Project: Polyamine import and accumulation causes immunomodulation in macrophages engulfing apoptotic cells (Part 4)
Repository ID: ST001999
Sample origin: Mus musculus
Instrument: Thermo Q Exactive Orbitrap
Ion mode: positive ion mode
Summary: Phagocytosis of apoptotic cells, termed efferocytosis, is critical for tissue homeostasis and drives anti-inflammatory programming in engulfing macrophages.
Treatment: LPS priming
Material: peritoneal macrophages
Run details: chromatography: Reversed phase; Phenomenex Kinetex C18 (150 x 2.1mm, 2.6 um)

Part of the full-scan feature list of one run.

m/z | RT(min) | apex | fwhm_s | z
170.469 | 0.03 | 6.3e4 | 4 | -
180.044 | 0.04 | 4.8e4 | 3 | -
128.046 | 0.04 | 4.2e4 | 3 | -
130.123 | 0.04 | 4.1e4 | 5 | -
74.024 | 0.04 | 4.3e4 | 8 | -
141.102 | 0.04 | 4.2e4 | 2 | -
116.082 | 0.05 | 4.8e4 | 2 | -
111.538 | 0.05 | 4.2e4 | 3 | -
75.064 | 0.05 | 4.1e4 | 2 | -
225.131 | 0.06 | 4.4e4 | 2 | -
116.966 | 0.06 | 4.7e4 | 5 | -
144.138 | 0.06 | 4.3e4 | 5 | -
191.001 | 0.07 | 5.4e4 | 10 | -
187.096 | 0.07 | 4.5e4 | 3 | -
90.529 | 0.08 | 5.4e4 | 2 | -
123.092 | 0.08 | 4.2e4 | 6 | -
85.052 | 0.08 | 3.9e4 | 4 | -
113.036 | 0.08 | 5.5e4 | 4 | -
154.996 | 0.08 | 5.2e4 | 4 | -
171.034 | 0.08 | 4.8e4 | 10 | -
115.039 | 0.09 | 5.8e4 | 5 | -
97.029 | 0.09 | 5.6e4 | 3 | -
170.081 | 0.09 | 4.7e4 | 5 | -
101.097 | 0.09 | 3.8e4 | 5 | -
113.007 | 0.09 | 6.8e4 | 18 | -
114.022 | 0.09 | 4.4e4 | 5 | -
164.070 | 0.10 | 4.4e4 | 2 | -
86.024 | 0.11 | 4.9e4 | 7 | -
165.091 | 0.11 | 4.1e4 | 4 | -
140.070 | 0.12 | 5.8e4 | 5 | -
129.054 | 0.12 | 5.3e4 | 5 | -
154.996 | 0.13 | 5.7e4 | 5 | -
157.988 | 0.13 | 5.2e4 | 3 | -
184.075 | 0.13 | 4.7e4 | 13 | -
128.046 | 0.13 | 4.3e4 | 3 | -
95.050 | 0.14 | 4.3e4 | 17 | -
94.006 | 0.14 | 4.3e4 | 5 | -
96.056 | 0.14 | 4.2e4 | 4 | -
331.915 | 0.14 | 3.9e4 | 3 | -
110.522 | 0.14 | 9.6e5 | 4 | -
114.074 | 0.14 | 6.0e4 | 4 | -
130.522 | 0.14 | 5.0e4 | 3 | -
186.112 | 0.14 | 4.6e4 | 3 | -
187.133 | 0.14 | 4.1e4 | 4 | -
179.493 | 0.14 | 3.6e4 | 5 | -
159.076 | 0.15 | 4.1e4 | 2 | -
254.949 | 0.15 | 4.6e4 | 2 | -
303.920 | 0.15 | 4.1e4 | 2 | -
129.053 | 0.16 | 6.2e4 | 14 | -
140.032 | 0.17 | 5.0e4 | 24 | -
83.086 | 0.17 | 4.8e4 | 8 | -
167.982 | 0.17 | 4.2e4 | 7 | -
140.070 | 0.17 | 5.0e4 | 3 | -
287.888 | 0.17 | 4.9e4 | 8 | -
347.012 | 0.17 | 4.5e4 | 3 | -
154.086 | 0.17 | 4.5e4 | 7 | -
154.996 | 0.18 | 6.1e4 | 4 | -
116.082 | 0.18 | 5.2e4 | 3 | -
199.975 | 0.18 | 4.3e4 | 4 | -
166.047 | 0.18 | 3.7e4 | 2 | -
113.024 | 0.18 | 4.2e4 | 12 | -
186.112 | 0.18 | 4.0e4 | 2 | -
183.985 | 0.19 | 6.7e4 | 5 | -
144.138 | 0.19 | 4.3e4 | 8 | -
173.117 | 0.20 | 4.3e4 | 3 | -
100.025 | 0.21 | 4.5e4 | 5 | -
110.522 | 0.22 | 9.6e5 | 6 | -
109.524 | 0.22 | 5.9e4 | 8 | -
347.012 | 0.22 | 5.3e4 | 5 | -
196.008 | 0.22 | 4.4e4 | 5 | -
159.065 | 0.22 | 4.3e4 | 9 | -
154.996 | 0.22 | 5.8e4 | 2 | -
140.070 | 0.22 | 5.8e4 | 8 | -
117.074 | 0.22 | 5.7e4 | 24 | -
75.064 | 0.22 | 4.8e4 | 8 | -
160.116 | 0.22 | 4.5e4 | 4 | -
176.952 | 0.22 | 4.4e4 | 2 | -
141.055 | 0.23 | 3.9e4 | 3 | -
113.968 | 0.23 | 4.7e4 | 5 | -
161.003 | 0.23 | 4.3e4 | 9 | -
139.098 | 0.23 | 4.2e4 | 3 | -
127.972 | 0.23 | 3.8e4 | 2 | -
173.960 | 0.24 | 5.1e4 | 4 | -
123.092 | 0.24 | 5.0e4 | 2 | -
128.118 | 0.24 | 4.5e4 | 4 | -
199.975 | 0.24 | 4.0e4 | 3 | -
115.039 | 0.25 | 6.1e4 | 15 | -
109.065 | 0.25 | 5.1e4 | 32 | -
128.046 | 0.25 | 4.7e4 | 6 | -
107.518 | 0.26 | 6.0e4 | 3 | -
154.996 | 0.26 | 6.0e4 | 2 | -
163.965 | 0.26 | 5.6e4 | 28 | -
224.987 | 0.26 | 5.5e4 | 4 | -
116.966 | 0.26 | 5.4e4 | 23 | -
155.987 | 0.26 | 5.3e4 | 5 | -
83.038 | 0.26 | 4.7e4 | 7 | -
303.920 | 0.26 | 4.4e4 | 6 | -
142.967 | 0.26 | 4.4e4 | 8 | -
183.985 | 0.26 | 8.0e4 | 16 | -
276.896 | 0.26 | 6.7e4 | 6 | -
304.891 | 0.26 | 5.2e4 | 15 | -
180.044 | 0.26 | 5.2e4 | 14 | -
108.537 | 0.26 | 5.2e4 | 3 | -
201.018 | 0.26 | 4.9e4 | 8 | -
109.516 | 0.26 | 4.9e4 | 2 | -
328.914 | 0.26 | 4.7e4 | 6 | -
153.139 | 0.26 | 4.6e4 | 6 | -
209.153 | 0.27 | 5.3e4 | 29 | -
130.098 | 0.27 | 4.9e4 | 4 | -
182.978 | 0.27 | 4.5e4 | 3 | -
157.988 | 0.27 | 4.4e4 | 4 | -
171.034 | 0.27 | 5.0e4 | 5 | -
191.001 | 0.28 | 6.0e4 | 8 | -
254.948 | 0.28 | 5.2e4 | 3 | -
97.029 | 0.28 | 4.7e4 | 7 | -
82.066 | 0.28 | 4.6e4 | 8 | -
111.024 | 0.28 | 4.3e4 | 5 | -
86.024 | 0.28 | 4.2e4 | 6 | -
195.138 | 0.28 | 5.3e4 | 11 | -
141.054 | 0.28 | 4.9e4 | 5 | -
126.955 | 0.29 | 4.2e4 | 2 | -
110.017 | 0.30 | 7.3e4 | 14 | -
170.117 | 0.30 | 4.6e4 | 2 | -
81.521 | 0.30 | 1.3e6 | 4 | -
211.131 | 0.30 | 4.8e4 | 3 | -
160.116 | 0.30 | 4.0e4 | 2 | -
117.028 | 0.31 | 4.4e4 | 2 | -
88.525 | 0.31 | 3.9e4 | 4 | -
154.086 | 0.31 | 4.6e4 | 13 | -
102.038 | 0.32 | 7.1e4 | 3 | -
151.112 | 0.32 | 3.6e4 | 2 | -
109.516 | 0.33 | 4.8e4 | 3 | -
154.996 | 0.34 | 5.6e4 | 7 | -
142.991 | 0.34 | 5.6e4 | 16 | -
113.968 | 0.34 | 4.8e4 | 4 | -
104.054 | 0.35 | 3.6e4 | 5 | -
127.972 | 0.35 | 3.5e4 | 2 | -
120.015 | 0.36 | 7.4e4 | 16 | -
98.516 | 0.36 | 7.2e4 | 17 | -
140.070 | 0.36 | 5.9e4 | 4 | -
185.988 | 0.36 | 4.7e4 | 14 | -
173.117 | 0.36 | 4.5e4 | 4 | -
213.112 | 0.36 | 3.4e4 | 3 | -
71.061 | 0.36 | 4.6e4 | 15 | -
171.034 | 0.36 | 4.4e4 | 2 | -
197.117 | 0.37 | 5.5e4 | 8 | -
83.086 | 0.37 | 4.5e4 | 2 | -
137.071 | 0.37 | 4.5e4 | 7 | -
113.968 | 0.37 | 4.2e4 | 2 | -
130.977 | 0.37 | 4.1e4 | 2 | -
172.028 | 0.37 | 4.0e4 | 4 | -
73.085 | 0.38 | 5.5e4 | 16 | -
129.055 | 0.38 | 5.4e4 | 11 | -
116.018 | 0.38 | 5.0e4 | 10 | -
176.952 | 0.38 | 4.7e4 | 2 | -
135.945 | 0.38 | 4.3e4 | 3 | -
158.981 | 0.38 | 4.3e4 | 3 | -
126.955 | 0.38 | 4.2e4 | 3 | -
104.046 | 0.38 | 4.5e4 | 15 | -
156.065 | 0.38 | 4.4e4 | 12 | -
100.932 | 0.38 | 4.1e4 | 7 | -
116.082 | 0.39 | 4.8e4 | 5 | -
83.038 | 0.39 | 4.3e4 | 3 | -
141.055 | 0.39 | 4.2e4 | 6 | -
81.521 | 0.39 | 1.4e6 | 8 | -
215.983 | 0.39 | 6.4e4 | 21 | -
182.993 | 0.39 | 6.2e4 | 3 | -
154.996 | 0.39 | 6.2e4 | 7 | -
113.968 | 0.39 | 5.6e4 | 10 | -
354.284 | 0.39 | 3.5e4 | 5 | -
217.154 | 0.40 | 4.9e4 | 15 | -
128.082 | 0.40 | 4.1e4 | 2 | -
128.118 | 0.40 | 4.0e4 | 3 | -
90.977 | 0.41 | 6.6e4 | 25 | -
138.480 | 0.41 | 6.3e4 | 15 | -
182.978 | 0.41 | 5.6e4 | 8 | -
186.112 | 0.41 | 5.1e4 | 12 | -
74.024 | 0.41 | 4.8e4 | 14 | -
199.029 | 0.41 | 4.8e4 | 5 | -
201.972 | 0.41 | 4.6e4 | 3 | -
127.972 | 0.41 | 4.5e4 | 3 | -
86.024 | 0.41 | 4.4e4 | 6 | -
167.982 | 0.41 | 4.3e4 | 4 | -
113.024 | 0.41 | 4.2e4 | 2 | -
128.046 | 0.41 | 4.1e4 | 6 | -
226.011 | 0.41 | 3.4e4 | 3 | -
140.070 | 0.42 | 5.2e4 | 4 | -
109.524 | 0.42 | 5.5e4 | 6 | -
180.044 | 0.42 | 4.7e4 | 2 | -
303.920 | 0.42 | 4.6e4 | 6 | -
100.030 | 0.42 | 4.4e4 | 3 | -
170.081 | 0.42 | 4.0e4 | 5 | -
110.017 | 0.43 | 7.1e4 | 10 | -
188.978 | 0.43 | 4.7e4 | 3 | -
83.064 | 0.44 | 1.4e5 | 3 | -
174.976 | 0.44 | 6.7e4 | 29 | -
187.959 | 0.44 | 4.2e4 | 3 | -
211.131 | 0.44 | 3.9e4 | 2 | -
173.117 | 0.44 | 3.8e4 | 9 | -
115.039 | 0.45 | 5.6e4 | 3 | -
